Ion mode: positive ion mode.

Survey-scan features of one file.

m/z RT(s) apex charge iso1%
297.077 236 3.4e1 - -
425.152 237 8.3e1 - -
189.126 237 7.3e1 - -
176.969 237 5.9e1 - -
441.112 237 4.6e1 - -
387.199 237 3.9e1 - -
482.117 237 3.8e1 - -
225.146 237 3.5e1 - -
843.324 237 6.8e1 - -
236.989 237 5.5e1 - -
491.127 237 3.5e1 - -
355.114 238 3.3e1 - -
432.272 238 3.3e1 - -
182.961 240 5.2e1 - -
139.984 240 5.0e1 - -
382.837 240 4.3e1 - -
139.987 241 4.2e1 - -
186.965 242 9.4e1 - -
149.022 242 4.1e1 - -
111.017 243 8.0e1 - -
147.935 243 6.0e1 - -
140.992 243 5.6e1 - -
757.213 243 7.3e1 - -
149.932 243 5.8e1 - -
147.931 244 6.0e1 - -
251.090 245 5.6e1 - -
337.076 246 1.2e2 - -
383.080 246 7.8e1 - -
169.039 246 7.5e1 2 19
119.106 246 3.9e1 - -
376.076 246 3.7e1 - -
319.113 246 8.1e1 - -
391.027 246 4.6e1 - -
207.061 246 3.6e1 - -
140.952 247 8.1e1 - -
665.142 247 5.9e1 - -
663.139 248 1.3e2 - -
422.012 248 4.8e1 - -
326.059 248 1.2e2 - -
338.998 248 1.0e2 - -
707.039 248 7.0e1 - -
161.023 248 5.9e1 - -
340.995 248 4.8e1 - -
325.051 249 1.2e2 - -
164.019 249 7.1e1 - -
421.006 249 5.1e1 - -
378.023 249 5.0e1 - -
125.965 249 4.2e1 - -
186.962 250 7.6e1 - -
382.842 251 3.2e1 - -
147.934 251 5.3e1 - -
297.079 251 4.7e1 - -
160.076 251 3.3e1 - -
382.987 252 6.3e1 - -
623.111 252 5.1e1 - -
974.197 252 4.9e1 - -
489.028 252 4.4e1 - -
287.051 252 4.2e1 - -
327.062 252 3.5e1 - -
381.043 253 1.2e2 - -
127.038 253 1.1e2 - -
702.169 253 1.1e2 - -
973.207 253 9.4e1 - -
417.070 253 6.6e1 - -
479.099 253 6.5e1 - -
304.982 253 6.0e1 - -
487.093 253 4.5e1 - -
648.072 253 4.3e1 - -
811.141 253 4.2e1 - -
377.046 253 9.0e1 1 27
418.055 253 8.3e1 - -
322.991 253 5.4e1 - -
190.024 253 4.8e1 - -
262.967 253 3.7e1 - -
413.072 254 6.8e1 1 31
449.095 255 4.6e1 - -
177.053 255 6.3e1 - -
101.967 255 3.8e1 - -
251.089 256 8.7e1 - -
140.995 256 5.3e1 - -
178.989 256 3.3e1 - -
443.289 257 1.3e2 1 28
111.017 257 8.7e1 - -
147.932 257 5.8e1 - -
125.965 258 5.1e1 - -
741.217 259 9.0e1 - -
409.177 259 6.5e1 - -
112.015 259 4.7e1 - -
207.136 259 9.6e1 - -
117.960 260 1.1e2 - -
114.962 261 3.6e1 - -
140.954 261 8.0e1 - -
140.992 262 6.9e1 - -
178.992 262 3.6e1 - -
147.933 263 6.4e1 - -
139.988 263 4.1e1 - -
137.963 264 4.6e1 - -
114.962 264 4.0e1 - -
514.217 264 4.0e1 - -
223.104 264 1.1e2 - -
333.088 264 7.0e1 - -
547.147 264 4.9e1 - -
178.084 264 4.8e1 - -
130.966 264 4.5e1 - -
382.842 264 3.3e1 - -
182.964 265 4.4e1 - -
380.837 265 3.6e1 - -
235.175 266 3.8e1 - -
140.949 267 5.8e1 - -
139.985 267 3.3e1 - -
382.837 268 3.2e1 - -
160.073 268 3.4e1 - -
165.126 269 6.5e1 - -
441.119 269 4.6e1 - -
443.116 269 3.5e1 - -
440.109 269 7.5e1 - -
489.121 269 5.5e1 - -
183.136 269 3.5e1 - -
741.228 270 3.9e1 - -
181.120 270 6.1e1 - -
154.966 270 6.1e1 - -
178.992 270 3.4e1 - -
378.093 272 4.5e1 - -
342.207 272 1.2e2 - -
363.139 272 1.1e2 - -
163.131 272 9.5e1 - -
683.087 272 5.2e1 - -
356.223 272 5.1e1 - -
696.118 272 3.8e1 - -
681.088 273 1.0e2 - -
717.138 273 9.6e1 1 37
674.104 273 9.6e1 - -
632.078 273 8.0e1 - -
573.073 273 7.4e1 - -
1214.259 273 7.4e1 - -
1069.186 273 7.3e1 - -
694.119 273 7.2e1 - -
918.121 273 6.4e1 - -
1065.193 273 4.4e1 - -
704.040 273 4.2e1 - -
1210.239 273 3.6e1 - -
548.064 273 3.3e1 - -
287.053 273 7.2e1 - -
601.148 273 6.9e1 1 26
705.045 273 3.2e1 - -
145.954 275 6.2e1 - -
182.957 275 3.5e1 - -
297.077 275 3.3e1 - -
467.133 275 3.9e1 - -
520.193 276 6.8e1 - -
358.135 276 5.0e1 - -
311.120 276 4.2e1 - -
384.837 276 3.3e1 - -
219.099 278 1.0e2 1 15
100.011 278 6.5e1 - -
147.931 279 5.1e1 - -
603.211 279 3.6e1 - -
799.296 279 4.1e1 - -
138.978 280 8.4e1 - -
322.986 280 3.6e1 - -
141.958 281 8.8e1 - -
140.994 281 6.2e1 - -
101.008 282 4.0e1 - -
139.987 282 4.5e1 - -
140.951 284 7.6e1 - -
373.122 284 8.0e1 - -
771.079 284 5.5e1 - -
506.080 284 3.4e1 - -
207.136 285 1.3e2 - -
325.104 285 9.0e1 1 24
189.127 285 8.2e1 - -
471.123 285 6.6e1 - -
404.221 285 5.9e1 - -
563.063 285 9.4e1 1 30
177.053 285 7.3e1 - -
337.101 285 4.2e1 1 34
343.113 285 3.3e1 - -
125.965 286 4.5e1 - -
182.961 287 4.6e1 - -
405.066 287 4.3e1 - -
231.052 288 3.9e1 - -
140.995 288 3.8e1 - -
426.154 289 1.2e2 1 23
465.046 289 7.8e1 - -
447.084 289 7.4e1 - -
467.047 289 4.7e1 - -
745.131 289 3.8e1 - -
317.052 289 3.8e1 - -
412.003 289 3.7e1 - -
369.012 289 3.7e1 - -
717.012 289 3.5e1 - -
1074.156 290 1.3e2 - -
547.139 290 1.2e2 - -
698.184 290 1.2e2 - -
531.107 290 8.7e1 - -
766.103 290 7.7e1 - -
715.019 290 7.6e1 - -
371.037 290 7.2e1 - -
743.093 290 7.2e1 - -
147.042 290 7.1e1 - -
